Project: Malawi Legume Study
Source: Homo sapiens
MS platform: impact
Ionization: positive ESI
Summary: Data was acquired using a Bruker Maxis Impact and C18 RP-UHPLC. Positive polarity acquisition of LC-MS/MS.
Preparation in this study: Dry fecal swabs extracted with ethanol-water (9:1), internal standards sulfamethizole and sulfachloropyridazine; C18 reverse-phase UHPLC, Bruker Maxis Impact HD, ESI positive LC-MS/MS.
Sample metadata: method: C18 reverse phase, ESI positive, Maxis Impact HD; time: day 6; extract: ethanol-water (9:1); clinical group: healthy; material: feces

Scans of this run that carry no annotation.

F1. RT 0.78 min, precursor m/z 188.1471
83.0851  4.0
84.9609  4.8
86.0966  19.3
87.1013  4.7
103.9770  4.1
128.1070  56.9
129.1048  5.0
131.1165  3.6
145.1338  100.0
146.1365  5.5
160.9581  3.0
169.1317  4.3
170.1533  8.8
181.9386  3.2
188.1459  11.0

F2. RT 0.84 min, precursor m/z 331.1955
89.0753  4.6
105.0380  12.6
123.0548  5.2
131.0549  8.5
136.0606  8.7
149.0608  100.0
156.0156  8.0
186.1248  7.2
187.1322  6.1
187.1811  5.4
207.0264  5.9
214.1200  10.2
217.1492  5.2
271.0977  5.7
273.0168  6.1
283.1558  7.0
296.1931  4.8
315.1205  5.9

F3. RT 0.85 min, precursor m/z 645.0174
123.0596  34.5
246.9193  29.9
284.9596  25.3
337.1041  29.9
356.9911  36.8
365.1312  32.2
375.0199  35.6
377.3909  35.6
405.3971  27.6
419.0087  35.6
484.0856  34.5
501.0696  28.8
513.1037  26.5
526.1348  27.6
568.4891  27.6
622.0321  27.6
643.0745  40.2
645.0162  100.0

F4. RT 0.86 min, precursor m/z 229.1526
82.0641  41.9
84.0454  47.3
86.0976  100.0
102.9710  37.8
152.1225  47.3
159.0074  66.2
164.9399  40.5
165.1609  37.8
181.9482  59.5
182.0872  51.4
183.1086  39.2
197.9947  33.8
200.9170  43.3
204.9679  63.5
205.0141  23.0
214.9588  32.4
225.0403  28.4
225.9798  43.3

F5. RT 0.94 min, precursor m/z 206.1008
115.0537  3.4
118.0638  13.0
132.0825  5.5
142.0665  4.7
143.0725  6.3
144.0797  15.6
146.0610  48.6
147.0645  3.4
159.0920  12.6
160.0760  3.9
170.0604  8.0
188.0710  100.0
189.0730  11.5

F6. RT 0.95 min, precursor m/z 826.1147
188.0697  41.1
208.9198  8.2
210.0572  7.7
300.9338  9.3
404.4563  9.3
421.4323  7.9
476.0507  9.9
498.9573  7.9
539.9930  8.2
554.5828  8.5
559.0134  7.7
621.9590  12.3
622.0259  100.0
623.0311  21.1
644.0049  9.0
675.0679  7.9
682.6119  8.2
765.6477  9.6

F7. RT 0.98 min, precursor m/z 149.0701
80.0493  23.1
84.0433  31.5
98.9894  23.1
104.0093  32.4
105.0338  100.0
107.0267  26.9
126.0146  22.2
133.0787  17.6
135.0388  22.2
137.9230  35.2
138.0249  25.9

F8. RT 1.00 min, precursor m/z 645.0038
149.0497  97.3
247.0516  76.3
315.1165  71.0
337.0760  63.1
341.7965  100.0
355.9473  60.5
363.8781  71.0
388.9887  63.1
447.0805  84.2
484.1063  65.8
487.4575  84.2
502.4361  81.6
527.5807  71.0
529.6932  65.8
541.1664  92.1
569.1516  60.5
584.9891  71.0
614.0174  73.7

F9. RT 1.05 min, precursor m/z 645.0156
149.0614  60.9
267.0492  23.3
291.9297  23.3
293.0201  26.7
337.1013  40.0
357.9204  20.8
372.0262  21.7
404.0327  26.7
442.8798  26.7
448.0664  20.8
448.8478  23.3
457.0511  26.7
532.7512  25.0
539.2084  28.3
539.6055  20.0
553.1548  23.3
561.4221  21.7
645.0219  100.0

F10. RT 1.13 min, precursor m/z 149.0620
105.0357  25.5
122.0190  12.0
127.0204  6.8
130.0084  6.2
132.0338  5.2
140.9567  4.8
149.0604  100.0

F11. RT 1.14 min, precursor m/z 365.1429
154.9431  56.5
198.9957  56.5
212.9167  52.2
215.0187  56.5
221.9930  52.2
243.0636  69.6
258.0428  58.7
259.1681  60.9
271.0344  69.6
275.0405  56.5
282.0136  58.7
301.0210  54.3
308.1510  76.1
310.1958  60.9
313.0255  63.1
314.9421  52.2
337.2008  100.0
363.1362  50.0

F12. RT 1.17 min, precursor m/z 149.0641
84.0407  3.3
95.0475  3.4
105.0328  31.7
106.0235  3.9
118.0109  4.6
119.0871  4.5
120.0134  4.8
125.0466  6.3
132.0038  5.3
149.0609  100.0

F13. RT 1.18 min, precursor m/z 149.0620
77.0420  4.6
104.0122  2.2
105.0323  12.7
107.0828  2.1
116.0144  2.8
121.0714  2.3
122.0206  2.7
125.0086  2.1
130.0875  2.2
132.0108  3.7
133.0195  1.9
136.9924  1.6
147.0401  3.0
149.0606  100.0

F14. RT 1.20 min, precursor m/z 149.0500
88.0154  12.1
105.0338  100.0
106.0349  48.2
116.0034  13.5
130.0865  18.4
132.0036  14.2
132.0387  15.6
135.0358  24.1

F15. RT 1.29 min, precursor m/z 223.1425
89.0618  7.0
119.0531  7.0
154.9426  10.3
155.0313  10.9
159.0565  10.6
163.0383  11.3
178.9942  8.3
179.1139  10.6
182.9939  9.9
188.9794  6.6
204.1510  11.6
216.9702  9.3
223.1436  100.0

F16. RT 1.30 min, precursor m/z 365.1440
112.0754  47.6
203.0324  38.1
228.1395  66.6
265.0205  76.2
270.0506  57.1
278.0492  64.3
280.9555  52.3
287.1392  95.2
299.0051  100.0
318.8711  64.3
324.0538  76.2
339.1622  57.1
339.2169  76.2
343.0417  80.9
345.1833  47.6
351.3488  54.7
359.0926  76.2
363.1648  54.7

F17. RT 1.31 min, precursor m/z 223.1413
84.9581  4.6
86.0940  7.1
119.0436  4.8
124.9961  6.8
140.0604  7.1
153.0921  5.4
170.9671  10.8
179.9574  7.1
182.9839  5.7
192.8988  8.0
201.0043  8.3
204.9219  6.6
210.9714  6.0
215.0212  4.8
217.0739  7.1
219.0252  5.1
223.1422  100.0

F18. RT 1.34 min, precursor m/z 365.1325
99.9853  8.7
133.0493  6.9
184.9489  10.4
191.1202  6.9
204.1613  11.5
210.9121  6.2
223.1095  10.8
242.0233  10.4
243.0963  7.3
253.8813  8.7
275.1506  6.9
277.0859  8.3
307.1936  6.6
320.1541  6.9
334.8307  9.7
337.2061  6.2
363.2584  13.2
365.1373  100.0

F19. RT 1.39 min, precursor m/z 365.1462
99.0404  65.6
132.9848  62.5
176.1091  87.5
215.0688  75.0
221.8687  65.6
241.1816  75.0
244.1290  87.5
254.8826  56.2
275.9950  53.1
294.8872  62.5
296.0226  100.0
299.0025  100.0
302.9069  56.2
319.0352  59.4
319.1873  65.6
320.9899  59.4
322.1457  75.0
356.9056  81.2

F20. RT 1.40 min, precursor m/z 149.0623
84.0482  5.4
95.0518  7.3
102.0606  6.8
105.0335  5.6
107.0485  9.6
108.0781  4.5
108.9911  8.8
120.9802  9.3
124.0210  7.1
125.0034  6.8
126.9602  5.9
130.0024  9.3
130.0890  5.1
132.0986  5.1
149.0586  100.0

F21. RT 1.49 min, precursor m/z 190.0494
84.9602  7.1
85.9606  7.8
87.0197  10.2
116.0459  11.2
139.9828  18.0
140.9766  8.7
144.0457  6.2
154.0449  14.3
161.9275  8.4
162.0566  100.0
166.0163  6.5
167.9748  10.2
170.0676  13.0
172.0403  9.6
176.0169  9.9
185.0666  7.5
186.1005  12.4
190.0520  77.3

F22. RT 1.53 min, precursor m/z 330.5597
123.0471  4.5
139.0785  4.5
144.0413  4.5
149.0598  100.0
162.0560  41.2
190.0188  5.9
190.0492  5.3
192.0307  4.5
202.0197  8.2
208.0305  9.9
208.0614  6.0
210.0378  7.3
229.1615  6.8
238.0218  5.3
282.0268  50.2
283.0352  5.3
300.0338  9.2
305.0508  5.6

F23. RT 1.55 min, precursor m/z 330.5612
87.0461  5.2
105.0320  22.1
123.0541  5.2
144.0425  6.0
149.0607  100.0
162.0557  48.2
190.0510  21.5
208.0649  19.3
230.0436  8.2
236.0404  5.0
237.0676  6.4
256.0474  17.9
263.9901  5.6
264.0216  8.8
282.0291  38.5
295.0753  5.2
300.0291  9.5
314.0908  5.6

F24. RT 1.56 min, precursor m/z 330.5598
149.0608  100.0
150.0646  6.8
162.0572  54.5
163.0565  6.1
190.0489  19.6
208.0653  9.8
210.0509  6.8
218.0141  6.8
220.0223  6.9
229.1553  7.9
236.0327  6.9
238.0367  11.7
254.0364  11.7
256.0445  9.1
264.0210  17.6
282.0279  41.0
284.0432  6.2
300.0435  7.9

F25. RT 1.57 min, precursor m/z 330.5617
105.0290  7.8
149.0617  100.0
150.0609  4.4
162.0545  23.8
166.0357  4.6
184.0112  5.2
192.0329  5.3
208.0585  14.1
209.0450  4.4
210.0444  7.2
219.2204  5.1
238.0372  11.7
254.0346  6.7
273.0130  4.5
282.0294  20.9
300.0373  6.7
318.0272  4.9
319.0372  5.1

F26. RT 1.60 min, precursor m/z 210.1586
97.1022  5.9
111.1181  6.3
123.0822  5.6
126.0583  5.4
134.0635  5.6
145.0480  11.5
147.0536  6.9
149.0505  7.6
154.0196  6.1
162.0567  28.2
163.0249  6.5
163.0579  100.0
164.0632  10.6
190.0478  8.2
191.0647  5.6
193.1172  5.6
208.0603  5.6
210.1586  17.1

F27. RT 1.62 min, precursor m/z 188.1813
89.1106  12.2
102.9721  25.2
119.9746  24.8
125.0978  15.8
128.9449  16.2
144.0450  28.8
146.9607  12.2
161.0069  16.7
162.0066  12.2
162.0586  22.5
162.9817  12.2
164.0262  28.8
169.0483  14.9
170.1542  100.0
171.1634  14.9
180.0048  17.6
181.9497  17.1
185.0454  14.4

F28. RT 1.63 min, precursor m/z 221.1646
86.0977  14.1
148.0753  8.0
158.0604  4.9
162.0602  10.2
163.0732  4.9
175.0256  8.3
177.9713  4.4
178.1257  4.4
178.9999  4.9
179.9530  6.1
180.1007  7.8
193.0290  5.3
198.9404  5.8
204.1361  10.7
205.1473  6.6
206.0542  6.3
216.9733  5.1
221.1669  100.0

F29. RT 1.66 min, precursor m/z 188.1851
95.0582  5.5
98.9666  3.9
134.0130  8.0
138.9886  3.9
140.9870  4.3
144.0995  4.5
146.0581  6.4
148.0402  4.8
158.9992  5.5
161.0096  6.4
162.0528  9.5
165.0051  6.8
167.9773  5.0
170.1561  100.0
177.0150  4.3
188.1870  11.8

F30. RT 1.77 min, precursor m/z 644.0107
188.9998  4.5
290.9734  5.1
305.1331  4.1
321.2327  6.1
326.1545  4.1
334.8009  4.9
347.0334  6.2
364.0587  6.2
365.9893  5.3
406.9643  6.2
488.9485  6.6
502.8031  5.5
503.0659  6.8
517.9253  5.1
539.0609  4.3
589.7391  5.5
617.0287  6.1
644.0094  100.0

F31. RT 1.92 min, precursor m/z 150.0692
80.9941  20.9
89.0023  25.5
105.0308  100.0
116.0334  21.8
122.0120  22.7
131.9324  31.8
131.9995  21.8
134.9858  14.6
141.0227  25.5
146.0358  36.4

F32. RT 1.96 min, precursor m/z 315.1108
105.0350  13.6
149.0277  4.8
149.0594  100.0
150.0594  14.0
151.0511  3.7
173.9588  3.1

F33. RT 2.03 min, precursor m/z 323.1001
121.8663  12.0
127.1190  8.0
133.0597  7.5
172.1467  8.9
178.0350  8.3
181.0715  7.7
181.1002  23.5
193.0950  9.2
205.0141  8.3
207.0642  9.7
207.1096  8.3
219.0738  7.5
245.8845  8.0
248.0881  8.9
260.9518  8.0
281.9568  7.5
304.0716  9.5
323.1008  100.0

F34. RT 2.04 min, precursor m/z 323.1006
86.0946  9.0
121.0641  7.2
123.0831  11.0
138.0905  6.9
159.0104  7.5
177.1644  6.6
223.0426  7.2
235.0515  9.5
263.0908  7.8
267.9411  8.1
296.1838  12.7
298.0552  6.9
298.9214  8.7
299.9099  7.2
301.2321  8.7
304.8315  9.0
321.1327  13.0
323.0999  100.0

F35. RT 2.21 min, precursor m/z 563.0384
156.0133  10.0
175.0668  4.9
245.0855  4.9
266.0330  5.4
279.0147  6.7
291.0538  5.4
293.0151  100.0
294.0143  12.5
295.0061  9.4
311.0243  7.1
320.3068  6.7
337.1020  11.3
345.0134  6.0
375.8923  5.1
446.0329  5.3
472.0410  5.6
513.1974  6.4
547.0455  5.1

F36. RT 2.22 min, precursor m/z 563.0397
156.0107  7.2
196.0817  5.5
244.0717  5.5
271.0038  5.9
271.0329  18.5
290.1124  4.9
293.0155  100.0
293.1810  5.4
294.0192  21.0
295.0085  7.4
296.0576  5.7
311.0343  10.9
345.0016  4.9
365.0470  5.0
385.1757  4.5
398.0693  5.2
421.0354  5.4
455.9634  8.7

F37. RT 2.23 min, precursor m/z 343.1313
88.0386  3.7
100.0681  3.7
130.1030  4.0
133.0258  3.4
163.0749  23.8
177.0916  3.4
215.0944  4.9
251.0292  4.5
259.0463  4.8
275.0359  3.5
290.0193  3.9
298.3243  4.5
299.1562  4.5
316.9799  3.8
330.9767  4.8
339.2001  4.0
341.1770  3.5
343.1321  100.0

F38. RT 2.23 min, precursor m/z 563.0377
129.0984  10.7
144.0640  9.1
164.9869  11.1
165.0862  8.5
200.0666  9.1
211.7626  14.0
228.1378  8.5
255.0187  11.4
267.1247  12.7
291.0493  11.7
293.0110  100.0
295.0036  8.5
298.8939  9.1
314.0751  9.8
396.0147  8.5
404.9626  8.5
464.7029  11.7
539.1774  8.8

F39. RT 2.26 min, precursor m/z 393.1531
120.0791  10.4
165.0561  19.0
170.0536  8.9
175.0849  12.5
205.0936  12.5
215.0181  12.8
216.0896  100.0
226.0684  15.0
230.0950  14.7
240.0474  12.2
240.0860  27.8
268.0814  22.0
272.1143  11.0
272.9948  9.8
300.1095  38.8
334.1323  10.4
375.1412  15.3
377.3326  9.5

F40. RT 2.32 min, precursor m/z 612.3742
83.0491  7.4
118.0876  100.0
140.0737  7.6
225.0927  11.0
287.0085  9.0
301.1577  12.8
338.1086  9.2
341.0727  8.1
346.8344  7.2
347.3712  7.8
369.0492  6.7
376.9197  6.7
430.0861  8.3
461.8519  6.7
466.2834  7.4
495.0658  6.7
495.3074  13.0
497.1984  7.8

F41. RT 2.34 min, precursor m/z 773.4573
165.8047  9.7
248.1610  7.7
289.9343  7.7
347.0887  8.6
358.9445  9.4
364.9662  9.9
372.2386  8.3
421.2101  9.1
467.2730  8.6
485.0698  8.6
495.1565  10.5
495.2977  100.0
496.3008  42.0
517.2698  8.3
577.7334  8.0
612.7369  9.4
622.0115  8.0
696.0059  7.7

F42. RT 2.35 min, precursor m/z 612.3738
118.0870  100.0
119.0907  18.3
247.0491  10.1
269.9302  9.1
301.1482  29.7
315.0478  10.1
344.9515  9.1
365.1301  18.6
391.3259  9.5
399.1281  12.1
399.9843  11.8
453.9091  9.8
467.2804  12.7
490.9378  12.1
495.2930  23.5
496.2918  19.9
566.8450  9.1
612.3755  26.5

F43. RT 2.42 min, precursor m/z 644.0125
131.9415  8.1
145.0289  9.5
185.0984  11.1
220.0263  7.8
279.7933  8.9
309.0026  9.2
337.0991  12.3
391.9347  8.1
407.4994  8.1
443.0917  11.4
487.9928  8.9
495.0567  9.2
528.5428  8.4
539.5027  10.0
540.0227  8.6
550.7490  8.1
602.0287  11.7
644.0067  100.0

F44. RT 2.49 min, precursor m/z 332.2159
85.0303  4.8
86.0955  6.3
105.0315  11.3
126.0956  4.5
132.1046  6.9
141.1539  4.5
149.0617  100.0
150.0634  11.6
169.0504  5.9
171.1016  7.5
173.1293  25.1
174.1314  5.0
197.9953  4.7
201.1125  10.1
204.9060  4.7
222.0387  5.4
250.0254  4.7
301.3697  5.9

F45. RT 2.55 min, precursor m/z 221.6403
79.0536  3.1
84.9610  5.8
107.0500  100.0
108.0542  5.9
112.1108  7.3
130.0688  3.4
139.0962  5.0
149.0742  5.1
185.0752  3.3
188.0676  3.5
198.9638  3.5
200.0735  3.0
203.0325  3.9
206.1167  41.8
207.1180  5.9

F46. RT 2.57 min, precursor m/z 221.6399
107.0495  100.0
108.0508  5.0
121.0653  4.3
206.0740  3.6
206.1197  35.3
207.1192  6.1

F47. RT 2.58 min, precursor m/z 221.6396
107.0491  100.0
108.0530  9.4
121.0658  12.7
149.0596  3.6
206.1197  48.2
207.1187  9.5

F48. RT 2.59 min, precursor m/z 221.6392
100.0771  4.4
107.0492  100.0
108.0535  6.9
139.0990  5.5
149.0600  3.2
206.1183  38.7
207.1209  7.1
220.1310  3.1

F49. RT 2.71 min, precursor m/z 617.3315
243.9416  24.6
245.9354  47.7
247.9346  26.5
267.9422  31.1
287.9472  27.6
289.9433  39.9
311.9492  22.1
329.9575  28.0
331.9500  29.0
351.9598  30.5
393.9726  41.2
413.9811  23.7
455.9896  23.7
475.9907  31.4
477.9922  38.7
540.0096  100.0
558.0157  36.5
617.3275  82.7

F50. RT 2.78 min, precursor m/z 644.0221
162.0598  13.8
187.1087  25.9
209.0786  9.1
214.1535  13.1
220.0260  10.4
232.1031  9.4
275.1411  14.8
312.0128  10.1
319.1750  9.1
329.1511  9.1
417.9904  10.8
438.2803  17.5
462.1573  11.8
557.4307  10.4
566.6068  12.1
629.2537  10.1
642.3926  54.2
644.0139  100.0

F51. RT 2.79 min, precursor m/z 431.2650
98.9762  9.1
124.0674  9.4
162.9945  9.1
195.1131  27.6
248.8991  8.8
249.0760  15.5
250.0188  8.8
295.1277  9.7
307.1586  9.1
307.1891  34.6
308.1984  18.5
336.6589  10.3
340.0358  12.0
351.1014  10.9
369.7525  11.7
416.2156  10.6
429.5231  10.9
431.2623  100.0

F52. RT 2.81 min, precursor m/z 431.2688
137.0566  26.5
167.0172  11.6
193.1038  13.9
195.1055  20.1
242.0956  11.2
248.1582  26.9
264.1198  11.9
273.1151  15.6
288.0912  13.6
303.0688  11.6
307.1905  100.0
309.1842  13.6
336.1306  11.6
375.9571  18.7
407.0042  12.9
412.9637  13.3
429.2448  11.6
431.2648  90.5

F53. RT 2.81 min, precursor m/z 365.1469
84.0444  85.3
121.0842  85.3
148.0474  70.7
151.0491  56.1
199.1068  65.9
207.1106  61.0
217.1388  61.0
241.1274  70.7
245.0770  58.5
245.1270  58.5
249.0681  68.3
295.1193  95.1
301.0972  100.0
331.4067  68.3
345.1789  61.0
346.0511  63.4
355.2116  90.2
356.1028  65.9

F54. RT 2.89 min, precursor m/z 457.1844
115.0832  6.3
136.0762  13.5
140.0677  15.3
140.9894  5.3
151.0767  6.9
164.0712  17.6
175.0445  6.0
298.0696  5.4
305.9781  5.3
332.0604  14.0
332.0998  100.0
333.1015  7.4
337.1102  6.2
338.7970  5.7
351.0850  6.2
445.7052  5.6
455.2053  7.4
455.2406  6.5

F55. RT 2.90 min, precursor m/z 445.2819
133.0672  7.3
154.0576  9.2
159.1489  8.7
165.0563  10.9
180.0998  12.0
182.0636  7.6
193.0968  7.6
221.1222  8.7
271.0312  8.7
276.2211  8.7
321.2035  33.2
322.1897  7.6
332.1790  13.9
354.8764  10.6
393.2441  8.7
399.9366  9.8
443.2716  21.7
445.2829  100.0

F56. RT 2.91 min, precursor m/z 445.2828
149.0609  9.9
149.1125  7.4
155.0961  7.4
180.1042  14.6
215.0131  7.0
252.0602  6.8
259.0533  8.1
261.1601  7.9
321.1517  8.1
321.2076  23.4
322.2075  14.2
323.2176  7.0
327.6807  7.2
379.9978  7.2
383.6687  7.2
443.2793  8.1
443.3375  10.4
445.2794  100.0

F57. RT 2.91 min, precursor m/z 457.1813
120.0789  10.4
124.0362  8.0
161.0566  11.3
177.0104  9.2
179.0745  12.5
192.1053  8.0
228.0778  12.0
231.1758  8.7
262.3108  9.4
269.1345  8.4
314.0996  11.6
329.9665  8.7
330.0442  9.4
332.1003  100.0
333.1070  18.8
334.1697  9.6
425.0570  8.4
457.1863  13.3

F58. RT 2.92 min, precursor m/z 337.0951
124.0745  11.9
133.0436  8.0
134.0240  11.6
136.0410  8.5
136.0709  15.3
147.0922  8.5
154.0918  8.8
164.0655  36.6
165.0763  7.4
175.0439  9.4
182.0816  100.0
183.0894  8.2
196.1015  11.9
217.9262  8.5
232.0676  9.7
292.0360  9.4
312.9649  8.8
314.0690  8.2

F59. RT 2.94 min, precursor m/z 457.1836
129.0992  6.1
136.0751  10.5
139.1232  5.6
140.9967  5.6
164.0704  24.6
201.0780  8.6
228.0781  7.8
257.0780  5.1
259.0696  5.2
314.0951  13.8
315.0934  5.6
331.0559  5.4
332.0974  100.0
333.1106  18.6
334.1063  5.7
358.6988  6.4
392.1724  6.6
395.4362  5.4

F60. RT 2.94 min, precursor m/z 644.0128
131.1123  8.7
188.2178  8.7
195.0470  10.2
201.0439  9.0
259.1608  9.0
279.1577  9.3
293.1482  8.7
365.1160  8.7
461.9516  9.0
497.2132  15.8
504.6727  10.5
506.5722  8.7
543.3760  9.0
548.1192  10.5
602.0287  9.0
605.1689  11.1
640.9885  10.8
644.0069  100.0
